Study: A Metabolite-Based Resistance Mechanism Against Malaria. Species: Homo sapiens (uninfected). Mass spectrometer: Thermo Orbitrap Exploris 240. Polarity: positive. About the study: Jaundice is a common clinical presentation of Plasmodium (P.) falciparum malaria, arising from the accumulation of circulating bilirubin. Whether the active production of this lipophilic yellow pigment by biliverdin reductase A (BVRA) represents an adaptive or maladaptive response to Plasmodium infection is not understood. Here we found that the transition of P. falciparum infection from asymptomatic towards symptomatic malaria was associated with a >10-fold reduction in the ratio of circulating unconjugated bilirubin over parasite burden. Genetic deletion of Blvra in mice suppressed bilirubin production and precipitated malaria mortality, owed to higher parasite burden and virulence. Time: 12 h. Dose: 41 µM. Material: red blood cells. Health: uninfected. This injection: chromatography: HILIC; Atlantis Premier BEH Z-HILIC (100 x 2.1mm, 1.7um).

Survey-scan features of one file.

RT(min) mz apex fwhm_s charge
9.56 482.4042 8.0e4 60 -
9.56 315.0174 7.3e4 4 -
9.56 250.1775 5.9e4 4 -
9.57 185.9831 3.9e5 80 -
9.57 537.1418 3.7e5 5 -
9.57 203.2228 2.2e5 6 -
9.57 555.1052 1.4e5 4 -
9.57 262.0866 1.2e5 4 -
9.57 189.1231 1.1e5 4 -
9.57 543.1496 1.0e5 4 -
9.57 188.0348 7.1e4 3 -
9.59 748.2747 2.8e5 5 2
9.59 775.2396 2.4e5 6 -
9.59 74.0599 2.0e5 4 -
9.59 629.2257 1.4e5 4 2
9.59 556.1039 1.3e5 6 -
9.59 552.0972 1.3e5 14 -
9.61 172.0668 4.4e5 6 -
9.61 618.7364 4.0e5 4 2
9.61 286.1592 3.0e5 14 -
9.61 370.1749 1.6e5 13 -
9.61 126.0547 1.4e5 276 -
9.61 333.0434 6.6e4 5 -
9.62 745.7724 4.7e5 11 2
9.62 88.0754 2.6e5 5 -
9.62 537.1156 1.9e5 12 -
9.62 522.2616 1.8e5 5 -
9.64 81.9209 3.4e5 12 -
9.64 302.1140 2.9e5 14 -
9.64 856.3319 2.6e5 9 -
9.64 865.8202 2.6e5 9 -
9.64 753.7594 2.3e5 5 -
9.64 128.0704 2.0e5 4 -
9.64 759.3391 1.8e5 11 -
9.64 79.0210 1.7e5 43 -
9.64 144.0653 1.7e5 317 -
9.64 775.2152 1.5e5 9 -
9.64 284.1409 1.2e5 12 -
9.65 734.2783 6.0e5 8 1
9.65 760.3600 4.4e5 10 -
9.65 539.1172 3.8e5 11 -
9.65 410.1652 3.7e5 8 -
9.65 90.0547 3.2e5 23 -
9.65 221.0950 2.4e5 8 -
9.65 541.1138 1.8e5 11 -
9.65 532.1108 1.1e5 6 -
9.65 83.6958 8.4e4 9 -
9.67 477.2217 5.0e5 10 -
9.67 846.3419 3.6e5 8 2
9.67 191.1024 3.3e5 7 -
9.67 99.0909 3.3e5 10 -
9.67 477.2328 2.9e5 5 -
9.67 152.0364 2.1e5 4 -
9.67 429.2003 1.5e5 6 -
9.67 543.1121 1.5e5 9 -
9.67 732.3285 1.4e5 6 -
9.67 139.1188 9.8e4 8 -
9.68 239.1240 5.4e5 8 -
9.68 503.2003 4.9e5 9 -
9.68 312.1947 4.3e5 14 -
9.68 79.4785 4.2e5 6 -
9.68 521.2410 3.0e5 12 -
9.68 241.0933 1.9e5 10 -
9.70 768.2130 3.6e5 9 1
9.70 774.2194 3.1e5 9 -
9.70 295.0249 3.1e5 12 -
9.70 242.0982 2.6e5 9 -
9.70 119.3018 2.4e5 7 -
9.70 872.3070 2.2e5 9 2
9.70 502.1849 2.0e5 14 -
9.70 237.0902 1.5e5 9 -
9.70 162.0758 1.2e5 221 -
9.70 285.1617 1.2e5 6 -
9.70 761.3618 1.0e5 6 -
9.71 853.3279 6.0e5 8 -
9.71 279.0590 5.9e5 6 -
9.71 265.1018 5.3e5 11 -
9.71 734.7790 4.8e5 8 2
9.71 864.8216 4.5e5 5 -
9.71 481.1952 2.6e5 6 -
9.71 152.0366 2.6e5 4 -
9.71 99.0897 2.5e5 8 -
9.71 292.0169 2.1e5 12 -
9.71 856.8343 1.6e5 9 -
9.71 60.0275 1.6e5 8 -
9.71 615.2259 1.4e5 9 -
9.71 81.9765 9.9e4 6 -
9.73 258.1094 5.0e5 9 -
9.73 336.0518 1.8e5 5 -
9.73 131.1176 1.6e5 65 -
9.73 247.1283 1.4e5 6 -
9.74 186.9806 2.4e5 79 -
9.74 501.1913 2.3e5 14 -
9.74 167.1540 1.6e5 299 -
9.76 759.2662 4.0e5 4 -
9.76 146.0809 9.9e4 115 -
9.77 521.1673 4.0e5 5 -
9.77 88.0755 2.6e5 24 -
9.77 280.1872 1.9e5 12 -
9.77 298.1539 1.4e5 5 -
9.77 144.1381 8.0e4 93 -
9.77 494.8108 7.3e4 17 -
9.77 482.4043 7.0e4 175 -
9.79 299.0432 3.0e5 5 1
9.79 132.0765 1.8e5 7 -
9.79 406.1312 9.6e4 7 -
9.79 616.1754 9.3e4 68 -
9.79 230.0784 9.0e4 7 -
9.81 176.1278 6.0e4 33 -
9.81 173.0781 5.8e4 73 -
9.82 113.1071 4.5e5 10 -
9.84 129.1020 2.4e5 41 -
9.84 102.1275 2.1e5 19 -
9.84 114.0911 1.5e5 23 -
9.85 203.2226 4.3e5 35 1
9.85 115.1227 4.1e5 7 -
9.85 154.1335 3.0e5 7 -
9.87 118.0860 5.3e5 7 -
9.87 194.1172 4.6e5 8 -
9.87 217.1043 1.0e5 46 -
9.87 368.2191 1.0e5 8 1
9.87 112.0948 8.9e4 153 -
9.87 117.1384 8.7e4 12 -
9.88 146.1649 5.3e5 7 -
9.88 76.0391 3.5e5 8 -
9.88 198.1173 1.5e5 14 -
9.88 417.2214 1.4e5 6 1
9.88 257.1716 7.2e4 6 -
9.88 75.0933 6.6e4 145 -
9.90 154.1336 4.0e5 10 1
9.90 185.1645 6.4e4 214 -
9.91 199.1205 2.4e5 13 1
9.91 74.0951 1.1e5 12 -
9.91 86.0962 9.8e4 356 -
9.91 395.2394 8.0e4 11 -
9.91 233.0782 6.4e4 34 -
9.93 472.2392 8.5e4 10 1
9.93 375.0650 7.3e4 12 -
9.93 95.0601 6.1e4 8 -
9.94 252.1437 1.9e5 10 1
9.96 147.0798 2.7e5 8 -
9.96 359.0907 1.8e5 11 1
9.96 346.0563 1.8e5 9 -
9.96 245.9929 1.7e5 11 -
9.96 198.1295 1.4e5 7 -
9.96 147.0712 1.3e5 6 -
9.96 262.1280 9.5e4 8 -
9.96 527.1414 9.1e4 11 -
9.96 505.1594 8.3e4 10 -
9.98 225.1263 3.8e5 10 1
9.98 207.0139 2.7e5 12 -
9.98 101.0707 2.4e5 8 -
9.98 514.1071 2.2e5 7 1
9.98 349.0646 1.0e5 9 -
9.98 496.1306 8.8e4 8 -
9.98 245.0201 8.7e4 11 -
9.98 261.1304 6.4e4 38 -
9.99 247.1082 3.1e5 16 1
9.99 148.0732 2.5e5 7 -
9.99 492.1252 2.4e5 6 1
9.99 385.1745 2.1e5 8 1
9.99 152.0315 1.8e5 6 -
9.99 337.1088 1.7e5 9 1
9.99 477.1606 1.5e5 7 -
9.99 371.0465 1.2e5 10 -
9.99 167.0214 1.2e5 7 -
9.99 495.1334 1.2e5 8 -
9.99 350.0624 1.1e5 9 -
9.99 293.0838 9.1e4 7 -
9.99 153.0656 9.0e4 8 -
9.99 638.1938 7.8e4 6 -
9.99 530.0810 7.0e4 8 -
9.99 499.1426 6.8e4 9 -
9.99 540.0950 5.9e4 10 -
10.01 234.1209 6.1e5 10 1
10.01 315.1270 2.6e5 7 1
10.01 151.0474 1.6e5 8 -
10.01 682.1575 1.2e5 8 1
10.01 372.0442 1.2e5 9 -
10.01 331.0919 1.0e5 10 -
10.01 213.1360 7.7e4 8 -
10.01 293.1451 7.4e4 6 -
10.01 380.1898 7.0e4 7 -
10.01 109.0758 6.6e4 12 -
10.01 698.1319 6.4e4 6 -
10.01 503.1733 5.9e4 7 -
10.02 256.1751 1.5e5 285 1
10.02 147.0804 1.4e5 6 -
10.02 270.1920 9.0e4 10 -
10.05 146.1649 5.4e5 12 1
10.05 194.1172 4.2e5 16 -
10.05 83.0602 2.0e5 108 -
10.07 417.2214 7.3e4 4 -
10.10 88.0754 2.3e5 7 -
10.11 184.1805 2.8e5 54 -
10.13 210.1961 1.1e5 123 -
10.15 114.0659 4.6e5 10 -
10.15 139.1227 3.1e5 161 -
10.15 90.0547 2.3e5 112 -
10.16 106.0496 1.9e5 3 -
10.18 191.1387 1.9e5 8 1
10.19 177.0243 4.0e5 9 1
10.21 87.0551 2.3e5 7 -
10.21 192.9982 1.6e5 9 -
10.21 331.0595 1.1e5 6 -
10.21 343.0152 7.0e4 6 -
10.21 344.0131 6.4e4 6 -
10.22 263.0822 6.2e5 7 1
10.22 284.1060 1.4e5 8 -
10.22 252.1438 9.2e4 7 -
10.22 318.0251 9.1e4 6 -
10.22 155.0425 8.1e4 5 -
10.22 198.1173 6.8e4 9 -
10.22 303.0606 6.6e4 6 -
10.22 171.0164 6.0e4 5 -
10.24 118.0860 5.0e5 19 -
10.24 115.1227 4.5e5 47 1
10.24 247.1083 2.4e5 7 1
10.24 199.1205 1.1e5 9 -
10.24 104.1068 7.6e4 8 -
10.24 88.0391 6.3e4 8 -
10.25 146.1649 6.0e5 14 -
10.25 114.0659 4.6e5 9 -
10.25 194.1172 4.6e5 7 -
10.25 102.1275 2.3e5 95 -
10.25 110.0567 1.3e5 7 -
10.27 113.1071 4.5e5 18 -
10.27 60.0443 1.6e5 17 -
10.27 143.1540 1.1e5 156 -
10.27 156.1492 9.2e4 156 -
10.28 72.0807 2.9e5 53 1
10.28 150.0135 5.9e4 6 -
10.30 114.0911 1.5e5 211 -
10.30 157.1333 9.9e4 241 -
10.32 182.1648 2.0e5 152 1
10.32 116.1068 1.1e5 199 -
10.44 195.1544 1.1e5 8 -
10.50 97.0758 8.6e4 312 -
10.52 159.1489 6.3e4 187 -
10.58 230.1132 4.7e5 5 -
10.61 323.1444 3.2e5 8 1
10.61 255.1006 3.0e5 8 1
10.62 230.1131 5.7e5 4 1
10.62 114.0660 4.1e5 16 -
10.64 185.9831 3.5e5 19 -
10.64 344.0906 9.3e4 8 -
10.69 115.1227 3.7e5 57 -
10.70 195.0794 5.7e5 7 1
10.73 274.0917 5.6e5 7 1
10.73 194.1172 3.7e5 9 -
10.73 375.2232 3.1e5 8 1
10.73 292.1022 1.1e5 7 1
10.75 314.0841 1.4e5 7 1
10.76 114.0660 3.9e5 20 -
10.78 118.0860 4.5e5 34 -
10.79 194.1172 3.8e5 4 -
10.82 159.0761 3.0e5 7 -
10.82 198.0846 2.8e5 7 1
10.82 220.0665 7.5e4 6 -
10.84 214.0585 7.0e4 13 -
10.84 203.2226 6.7e4 19 -
10.86 112.0867 3.3e5 11 1
10.90 194.1172 4.3e5 9 -
10.90 348.0698 4.0e5 16 1
10.92 203.1499 1.4e5 6 -
10.93 207.9979 1.0e5 10 -
10.96 113.1071 4.0e5 6 -
10.96 312.1161 1.1e5 6 -
10.96 351.1579 1.1e5 7 -
10.96 147.0762 9.7e4 7 -
10.96 328.0900 8.3e4 5 -
10.96 218.1244 6.8e4 5 -
10.96 247.1083 6.1e4 7 -
10.98 84.0442 3.1e5 7 -
10.98 192.0240 2.4e5 9 1
10.98 102.0547 2.2e5 7 -
10.98 263.0822 2.0e5 7 -
10.98 374.3007 1.5e5 24 -
10.98 132.0765 1.1e5 7 -
10.98 333.0600 1.1e5 7 -
10.98 351.0327 1.0e5 7 -
10.98 154.1336 1.0e5 8 -
10.98 352.0305 9.5e4 7 -
10.98 227.0336 7.4e4 10 -
10.98 373.0146 6.4e4 7 -
10.98 361.0589 6.2e4 9 -
10.98 495.0774 6.0e4 7 -
10.99 118.0860 4.9e5 44 -
11.01 841.3883 6.0e4 7 -
11.03 171.1489 2.4e5 109 -
11.03 388.3164 6.3e4 79 1
11.09 216.0627 6.2e5 7 1
11.09 238.0447 1.0e5 7 -
11.10 198.0522 6.3e4 8 -
11.12 184.1805 2.2e5 39 -
11.17 113.1071 4.0e5 38 -
11.23 100.1118 1.6e5 123 -
11.26 369.0754 8.3e4 6 -
11.30 841.3887 5.9e4 9 -
11.32 146.1649 4.7e5 8 -
11.32 346.0464 2.8e5 7 1
11.32 615.1736 1.6e5 6 -
11.32 637.1557 1.0e5 6 1
11.32 309.0885 8.1e4 7 -
11.32 409.1534 7.8e4 7 -
11.32 346.0375 6.3e4 8 -
11.33 194.1172 3.9e5 10 -
11.33 72.0806 2.4e5 44 1
11.33 352.0544 1.7e5 9 -
11.33 890.8228 7.3e4 4 -
11.33 368.0283 7.1e4 9 -
11.37 206.6532 1.8e5 5 -
11.46 309.1287 1.4e5 7 -
11.46 252.1074 7.9e4 7 -
11.46 841.5553 6.0e4 14 -
11.50 185.1281 3.4e5 6 -
11.52 457.1678 3.3e5 9 1
11.55 194.1172 3.6e5 9 -
11.55 841.2218 1.1e5 10 -
11.58 179.6297 1.7e5 5 -
11.58 474.1029 1.3e5 7 1
11.63 890.8815 7.3e4 14 -
11.64 284.2063 1.3e5 335 1
11.64 796.8944 8.8e4 8 -
11.66 115.1227 3.5e5 209 -
11.66 411.2959 1.3e5 19 1
11.67 103.1227 8.8e4 181 -
11.71 797.3168 8.9e4 7 -
11.71 370.2461 8.2e4 10 -
11.72 194.1172 3.7e5 8 -
11.72 137.0454 8.9e4 15 -
11.72 851.9712 6.2e4 15 2
11.74 114.0659 2.9e5 5 -
11.74 184.1805 2.0e5 163 -
11.74 223.6336 8.6e4 7 -
11.74 890.5872 7.8e4 8 -
11.74 202.2274 6.6e4 56 -
11.74 118.1224 6.3e4 260 -
11.75 72.0806 2.3e5 9 -
11.75 206.6503 1.1e5 17 -
11.75 841.1662 9.2e4 5 -
11.75 890.9991 6.3e4 13 -
11.75 891.1177 6.2e4 6 -
11.77 357.2374 2.3e5 12 -
11.77 446.2598 9.5e4 7 -
11.77 757.3507 7.5e4 14 -
11.77 309.1287 6.1e4 8 -
11.78 118.0860 4.3e5 10 -
11.78 428.0271 1.0e5 19 -
11.78 797.1581 9.4e4 11 -
11.78 306.0926 9.4e4 6 -
11.78 490.2497 8.7e4 6 -
11.80 357.2606 2.4e5 13 1
11.80 179.6268 1.3e5 12 -
11.80 841.6112 1.0e5 5 -
11.80 890.5282 9.9e4 7 -
11.80 357.2677 8.5e4 15 -
11.80 344.2273 7.6e4 315 -
11.80 503.1794 7.2e4 10 -
11.80 89.3129 6.9e4 13 -
11.81 134.0445 4.4e5 4 -
11.81 358.2463 4.3e5 13 -
11.81 890.7053 1.7e5 9 -
11.81 292.0957 1.3e5 7 -
11.81 394.1116 7.1e4 18 -
11.83 428.2859 2.7e5 11 1
11.83 841.4442 1.5e5 11 -
11.83 199.1801 1.5e5 417 1
11.83 797.0001 1.3e5 10 -
11.83 796.8947 6.3e4 11 -
11.83 309.2267 5.9e4 269 -
11.84 719.0820 2.5e5 11 1
11.84 797.0521 1.3e5 13 -
11.84 125.0707 9.8e4 415 -
11.84 199.6413 7.9e4 12 -
11.84 303.0674 7.0e4 7 -
11.84 890.4685 6.0e4 16 -
11.84 233.0664 5.8e4 14 -
11.86 393.0175 1.7e5 20 -
11.86 408.9914 8.2e4 21 -
11.86 180.1315 8.0e4 8 -
11.86 486.1045 6.5e4 7 -
11.86 741.0640 6.4e4 13 -
11.86 97.0266 5.9e4 14 -
11.87 482.0910 4.2e5 7 1
11.87 350.0509 1.4e5 14 -
11.87 88.0391 8.2e4 7 -
11.87 432.0558 6.0e4 6 -
11.87 380.3365 5.9e4 267 -
11.89 890.8226 1.8e5 6 -
11.89 841.3886 1.6e5 7 -
11.89 797.1059 1.4e5 11 -
11.89 138.0579 1.3e5 7 -
11.89 287.0803 9.0e4 196 -
11.89 273.9878 8.9e4 11 -
11.89 232.9613 7.7e4 10 -
11.89 520.0377 7.1e4 8 -
11.89 349.0405 7.0e4 11 -
11.89 273.1382 6.4e4 20 -
11.89 424.3626 6.1e4 233 -
